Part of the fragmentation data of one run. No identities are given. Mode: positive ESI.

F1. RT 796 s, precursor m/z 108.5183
87.0043[17]
96.0142[17]
97.0111[58]
98.0137[100]
100.0127[23]

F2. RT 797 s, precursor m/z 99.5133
74.9377[4]
79.0010[6]
87.0045[6]
87.9920[6]
88.0063[27]
88.0490[8]
89.0009[10]
97.0113[100]
98.0079[22]

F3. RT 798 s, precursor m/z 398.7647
86.0972[6]
163.0186[7]
184.0748[4]
198.9718[3]
319.1935[7]
331.2161[13]
337.2059[100]
338.2111[13]
339.2169[8]
355.2144[12]
398.7640[33]

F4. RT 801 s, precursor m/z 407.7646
125.0042[14]
163.0156[35]
181.0219[13]
184.0732[20]
216.9771[14]
313.2072[70]
329.2031[22]
331.2138[100]
332.2188[42]
335.1666[27]
337.1659[47]
343.1473[13]
343.1986[23]
349.2280[40]
386.7696[19]
387.2798[19]
395.7653[50]
396.2755[26]

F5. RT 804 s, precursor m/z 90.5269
77.0176[36]
79.0203[56]
83.0153[13]
86.0168[22]
87.0031[84]
88.0083[22]
88.0238[100]

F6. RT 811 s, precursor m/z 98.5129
86.0020[3]
87.0047[100]
88.0046[4]
88.0253[6]
90.0096[11]
90.9472[7]
95.0124[10]
96.0105[100]
97.0103[5]

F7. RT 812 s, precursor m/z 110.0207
77.9994[7]
87.0052[100]
96.0099[50]
97.0116[6]
98.0158[12]
99.0136[13]
105.0163[4]
110.0225[6]

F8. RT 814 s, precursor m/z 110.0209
86.0071[6]
87.0050[100]
95.0116[4]
96.0102[70]
97.0086[4]
98.0144[12]
99.0137[26]
99.9487[3]
105.0163[10]
110.0205[6]

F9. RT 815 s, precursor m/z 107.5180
77.0025[46]
84.0138[94]
86.0057[100]
90.9482[20]
93.0094[52]
93.0240[90]
95.0123[89]
97.0268[21]
97.9531[27]
102.0263[39]

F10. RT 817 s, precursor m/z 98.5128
77.9992[10]
86.0064[6]
87.0054[75]
90.9484[5]
95.0124[4]
96.0101[100]

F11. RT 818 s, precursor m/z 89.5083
86.0072[9]
87.0052[100]

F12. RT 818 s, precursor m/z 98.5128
86.0082[6]
87.0050[100]
90.9486[6]
95.0117[5]
96.0094[78]

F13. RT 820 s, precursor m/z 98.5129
78.0006[8]
86.0102[5]
87.0050[88]
95.0103[5]
96.0102[100]

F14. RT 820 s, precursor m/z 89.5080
87.0050[100]

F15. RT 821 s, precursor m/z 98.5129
78.0016[5]
86.0059[4]
87.0053[96]
90.9485[7]
96.0102[100]
97.0120[4]

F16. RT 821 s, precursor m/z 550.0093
115.9599[14]
131.9745[9]
133.9708[16]
151.9820[9]
245.9368[8]
411.9410[4]
436.9478[5]
453.9496[5]
525.9893[12]
526.4956[18]
526.9423[12]
526.9931[100]
527.4930[33]
527.9940[11]
528.9927[5]
537.0006[6]
538.5013[18]
539.0039[8]

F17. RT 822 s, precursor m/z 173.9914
122.0209[18]
130.9639[10]
131.8726[11]
131.9319[9]
132.0051[18]
133.9253[9]
148.9678[13]
149.9418[63]
149.9744[12]
150.0161[100]
150.9731[18]
154.9724[11]
155.9682[9]
159.9888[9]
160.9861[13]
167.9497[13]
168.0310[11]
168.9127[11]

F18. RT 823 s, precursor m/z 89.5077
86.0066[4]
87.0048[100]

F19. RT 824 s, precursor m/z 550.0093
90.9467[4]
95.0104[4]
115.9599[18]
133.9702[22]
151.9789[5]
247.9306[6]
340.3348[5]
366.8497[5]
429.7165[4]
454.4580[4]
526.0042[6]
526.5048[5]
526.9323[4]
526.9944[100]
527.4960[23]
527.9960[13]
538.4965[17]
538.9982[4]

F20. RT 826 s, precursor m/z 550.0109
74.9336[6]
95.0104[6]
115.9637[7]
133.9698[10]
247.9314[8]
260.8236[4]
478.2037[4]
518.5130[6]
525.9952[9]
526.4989[6]
526.9935[100]
527.4955[12]
527.9943[5]
528.9976[8]
536.9929[8]
537.9918[7]
538.5038[18]
538.9979[9]

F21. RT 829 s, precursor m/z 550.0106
115.9634[6]
133.9704[20]
204.9559[6]
286.6835[6]
351.8269[6]
463.0081[5]
497.4015[6]
525.9908[12]
526.5065[7]
526.9966[100]
527.4892[18]
527.9949[13]
528.9785[10]
536.9930[8]
537.5085[6]
538.0018[6]
538.4873[10]
545.9365[6]

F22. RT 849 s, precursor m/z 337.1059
84.9597[85]
117.0837[62]
131.0861[68]
160.0882[62]
173.9874[76]
198.9279[74]
204.0090[76]
221.0747[94]
234.9366[79]
249.0072[74]
271.1068[68]
290.0259[94]
297.1208[100]
297.9379[68]
321.9456[76]
331.1941[88]
335.1349[91]
335.2437[76]

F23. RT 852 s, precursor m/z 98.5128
81.9857[13]
87.0053[100]
88.0255[8]
95.0130[7]
96.0103[76]

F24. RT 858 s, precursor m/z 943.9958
228.1835[5]
457.8318[5]
499.9533[5]
563.3273[8]
597.6937[5]
608.3926[9]
685.4563[6]
690.6606[6]
719.6886[5]
731.2003[5]
732.8129[10]
767.3042[6]
767.7292[6]
773.0558[5]
864.4539[6]
902.5281[5]
922.0380[9]
943.9940[100]

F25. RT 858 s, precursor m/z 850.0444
245.9401[11]
245.9987[9]
265.9476[6]
337.9295[7]
337.9583[6]
359.9489[8]
372.9691[7]
543.9628[11]
594.2217[8]
675.9868[21]
676.9752[6]
695.9708[9]
715.8255[7]
807.7953[8]
807.8971[12]
807.9930[100]
808.9969[13]
850.0500[28]

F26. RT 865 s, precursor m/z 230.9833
128.9496[23]
133.9691[12]
140.9880[100]
144.9582[23]
149.9821[14]
160.9722[35]
161.9634[15]
162.9697[47]
179.9733[62]
180.9783[15]
190.9682[29]
192.9792[15]
206.9796[16]
207.9679[61]
208.9756[31]
209.9870[18]
220.0180[13]
225.9765[15]

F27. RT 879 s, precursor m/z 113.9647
90.9441[80]
113.9641[100]

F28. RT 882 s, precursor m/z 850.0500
192.0367[7]
346.9775[5]
431.9452[5]
481.9927[6]
518.7748[6]
584.9661[7]
642.8995[5]
649.7997[6]
655.9966[5]
675.9810[10]
685.8692[6]
711.7764[5]
723.3655[7]
724.8683[6]
770.5126[5]
808.0003[100]
809.0021[15]
850.0529[45]

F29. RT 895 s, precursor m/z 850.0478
138.9963[8]
164.9525[7]
203.9739[7]
221.7574[7]
255.9388[9]
320.9042[10]
543.9631[9]
544.9414[7]
563.9846[7]
580.7923[10]
614.5198[11]
655.9812[12]
659.2238[11]
666.6459[7]
675.9833[10]
807.9946[100]
809.0116[32]
850.0405[37]

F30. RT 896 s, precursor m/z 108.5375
87.0069[28]
89.1619[10]
96.0105[9]
97.5287[13]
98.5134[100]
102.9766[5]

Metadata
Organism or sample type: Mus musculus
Mass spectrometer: Bruker impact HD (Q-TOF)
Material: placenta
Time: embryonic day 17.5
Data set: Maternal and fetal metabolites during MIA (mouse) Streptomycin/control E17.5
